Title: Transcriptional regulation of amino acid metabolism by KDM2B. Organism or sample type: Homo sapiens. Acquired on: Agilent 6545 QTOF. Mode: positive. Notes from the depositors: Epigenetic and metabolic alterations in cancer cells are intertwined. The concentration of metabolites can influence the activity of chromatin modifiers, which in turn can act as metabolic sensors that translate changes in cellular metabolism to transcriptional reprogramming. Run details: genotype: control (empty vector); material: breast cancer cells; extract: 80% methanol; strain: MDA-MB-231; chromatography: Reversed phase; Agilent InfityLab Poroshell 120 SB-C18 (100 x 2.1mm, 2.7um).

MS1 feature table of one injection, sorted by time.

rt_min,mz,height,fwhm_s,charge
1.31,426.007,3.9e5,5,-
1.31,365.104,3.7e5,7,-
1.31,227.063,3.5e5,3,-
1.31,292.102,3.4e5,8,-
1.31,173.042,3.2e5,5,-
1.31,374.782,3.1e5,6,-
1.31,302.037,2.5e5,5,-
1.31,364.038,2.4e5,5,-
1.31,220.081,2.3e5,5,-
1.31,262.102,2.2e5,3,-
1.31,242.888,2.1e5,6,-
1.31,362.984,2.1e5,11,-
1.31,396.764,2.0e5,5,-
1.31,891.968,1.7e5,7,-
1.31,111.044,1.7e5,9,-
1.32,772.011,7.5e5,8,-
1.32,611.025,3.4e5,9,-
1.32,257.074,2.6e5,7,-
1.32,315.969,2.5e5,4,-
1.32,447.989,2.4e5,3,-
1.32,220.906,2.2e5,8,-
1.32,633.008,1.9e5,5,-
1.33,204.086,1.1e6,6,-
1.33,337.160,7.8e5,5,1
1.33,222.097,7.0e5,7,-
1.33,426.991,5.3e5,8,-
1.33,448.973,3.5e5,8,-
1.33,589.044,3.1e5,9,-
1.33,167.031,2.5e5,7,-
1.33,217.992,2.3e5,3,-
1.33,275.951,2.3e5,4,-
1.33,690.006,1.9e5,6,-
1.33,234.935,1.8e5,5,-
1.34,216.923,1.2e6,6,-
1.34,223.012,8.7e5,3,-
1.34,276.118,6.8e5,8,-
1.34,625.115,5.2e5,5,1
1.34,731.992,5.0e5,5,-
1.34,218.919,3.8e5,5,-
1.34,196.073,3.8e5,3,-
